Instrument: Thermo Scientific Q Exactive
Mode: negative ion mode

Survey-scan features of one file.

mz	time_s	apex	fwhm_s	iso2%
119.077	784	3.0e5	18	-
141.071	784	5.9e4	11	-
98.974	785	2.0e5	18	-
97.000	786	2.0e5	9	-
119.077	786	3.3e5	2	5
156.998	787	1.2e5	2	-
118.993	788	3.0e5	3	-
96.939	788	1.9e5	5	-
390.900	788	1.3e5	26	-
194.900	788	6.2e4	15	-
532.841	788	5.5e4	96	-
272.924	789	6.7e4	54	-
135.045	789	1.0e5	7	-
181.062	789	8.2e4	2	-
111.056	789	5.2e4	2	-
346.260	789	5.1e4	4	-
121.041	789	5.0e4	5	-
165.078	789	5.0e4	6	-
169.098	789	4.9e4	2	-
432.856	789	4.6e4	28	-
97.000	790	1.9e5	4	-
141.071	790	6.1e4	28	-
352.890	792	8.9e4	30	-
454.838	792	7.6e4	56	-
148.952	792	4.8e4	98	-
534.804	792	4.5e4	30	-
96.939	792	1.9e5	9	-
98.974	792	1.8e5	6	-
140.963	792	6.0e4	13	-
156.998	793	1.6e5	7	-
118.993	793	2.7e5	3	-
278.949	793	7.6e4	36	-
236.903	794	8.8e4	38	-
135.045	794	8.5e4	3	-
198.983	794	7.2e4	141	-
96.960	795	4.6e5	4	-
314.880	795	9.2e4	43	-
118.993	795	3.8e5	8	-
97.000	795	1.7e5	13	-
119.076	796	4.3e5	2	-
131.091	796	2.7e5	3	-
164.072	796	1.9e5	3	-
118.051	796	1.4e5	4	-
92.011	796	1.3e5	3	-
122.035	796	1.1e5	4	-
158.082	796	6.0e4	4	-
148.044	796	5.6e4	5	-
122.025	796	9.3e4	4	-
304.188	796	4.7e4	13	-
156.998	799	1.4e5	11	-
119.077	799	2.7e5	7	-
98.974	799	1.5e5	11	-
135.045	799	1.0e5	11	-
122.025	799	8.4e4	5	-
96.960	801	4.3e5	8	-
314.905	801	3.7e5	132	-
182.989	801	4.4e4	16	-
118.993	806	3.4e5	19	-
96.939	807	1.5e5	17	-
122.025	807	7.8e4	6	-
119.076	807	2.1e5	7	-
119.077	808	4.0e5	26	-
148.044	808	5.6e4	10	-
135.045	810	1.1e5	17	-
98.974	813	1.1e5	4	-
156.998	814	1.6e5	30	-
119.076	815	1.8e5	3	-
122.025	815	7.4e4	9	-
192.911	819	6.4e4	34	-
140.963	820	5.9e4	32	-
126.905	820	3.0e5	164	-
195.906	820	1.5e5	118	-
294.993	820	7.8e4	91	-
272.883	822	1.3e5	116	-
98.974	822	9.7e4	14	-
237.942	822	5.8e4	85	-
122.025	823	1.1e5	12	-
252.924	825	1.2e5	120	-
96.939	825	9.5e4	6	-
135.045	826	1.0e5	8	-
141.071	826	4.7e4	9	-
97.000	830	1.0e5	11	-
276.895	832	7.6e4	137	-
118.994	833	1.9e5	4	-
135.045	833	1.1e5	3	-
135.045	837	9.4e4	4	-
156.998	837	1.7e5	30	-
97.001	838	8.9e4	4	-
141.071	838	5.3e4	4	-
220.083	839	1.1e5	2	-
97.041	839	7.8e4	4	-
181.062	839	7.2e4	2	-
185.093	839	7.0e4	4	-
346.260	839	6.3e4	4	-
234.098	839	5.9e4	2	-
111.057	839	5.9e4	6	-
169.098	839	5.7e4	5	-
155.083	839	4.4e4	9	-
167.082	839	4.4e4	7	-
119.077	842	2.6e5	8	-
164.072	843	2.3e5	4	-
131.091	843	2.2e5	5	-
135.051	843	1.8e5	5	-
146.063	843	1.4e5	9	-
98.974	843	1.0e5	12	-
158.082	843	8.4e4	4	-
224.165	843	7.0e4	5	-
148.044	843	6.5e4	5	-
172.098	843	5.7e4	4	-
171.077	843	5.7e4	9	-
182.989	843	4.5e4	62	-
119.077	845	2.4e5	2	-
92.011	845	1.2e5	4	-
76.012	845	7.0e4	2	-
118.994	849	2.1e5	3	-
140.964	849	4.5e4	4	-
135.045	850	1.1e5	14	-
119.077	851	3.0e5	5	-
98.974	851	7.6e4	8	-
141.070	851	6.1e4	13	-
96.939	852	9.1e4	12	-
119.076	853	1.8e5	3	-
135.045	853	9.7e4	2	-
220.082	853	6.7e4	3	-
135.045	857	2.2e5	5	-
269.212	857	8.2e4	2	-
224.165	857	7.8e4	2	-
118.994	857	2.7e5	5	-
98.974	857	7.5e4	72	-
140.964	857	5.6e4	5	-
119.077	859	3.5e5	8	-
148.044	859	4.8e4	7	-
141.071	860	6.2e4	9	-
97.000	861	8.3e4	13	-
135.045	862	1.0e5	5	-
118.993	863	2.4e5	4	-
118.993	866	3.1e5	5	-
96.939	866	7.6e4	7	-
97.001	867	6.7e4	5	-
119.077	868	2.3e5	4	-
156.998	869	1.6e5	11	-
118.993	871	2.4e5	7	-
135.045	872	1.1e5	10	-
97.000	872	7.6e4	14	-
119.077	877	3.3e5	11	-
135.045	877	1.1e5	4	-
92.011	877	9.9e4	4	-
181.091	877	9.1e4	5	-
76.012	877	8.4e4	2	-
208.083	877	5.5e4	11	-
119.049	877	4.4e4	10	-
118.993	877	3.4e5	9	-
124.984	878	7.3e4	109	-
96.977	880	7.8e4	129	-
96.939	881	7.2e4	12	-
140.963	881	6.1e4	12	-
97.001	881	5.1e4	5	-
118.993	882	2.7e5	3	-
97.000	886	7.2e4	8	-
141.071	886	5.9e4	8	-
119.077	887	3.0e5	6	-
119.077	889	2.0e5	4	-
157.976	890	9.9e4	117	-
118.993	890	3.0e5	7	-
196.994	891	5.4e4	89	-
196.929	892	4.6e4	88	-
97.000	893	6.7e4	2	-
154.947	893	6.1e4	80	-
141.071	893	5.8e4	6	-
97.000	895	6.6e4	4	-
237.950	895	5.2e4	69	-
200.023	896	8.0e4	104	-
105.955	896	5.4e4	15	-
181.947	897	2.7e5	136	-
97.001	901	5.6e4	8	-
96.939	902	6.6e4	19	-
301.906	902	5.8e4	89	-
140.964	902	5.5e4	7	-
294.906	902	5.3e4	119	-
158.944	903	4.4e4	116	-
100.986	903	4.5e4	62	-
238.910	904	6.2e4	137	-
172.958	904	2.3e5	107	-
135.045	904	9.3e4	7	-
200.955	904	6.0e4	101	-
119.077	905	2.8e5	5	-
135.045	906	9.5e4	10	-
164.072	907	1.9e5	3	-
156.998	907	1.5e5	34	-
260.976	907	1.3e5	117	-
107.036	907	6.8e4	2	-
224.165	907	6.0e4	3	-
169.098	907	5.9e4	4	-
171.077	907	5.6e4	4	-
118.993	908	4.2e5	4	-
143.991	908	8.9e4	87	-
97.000	909	6.6e4	10	-
313.931	911	7.5e4	63	-
282.958	911	5.0e4	93	-
118.993	912	2.6e5	8	-
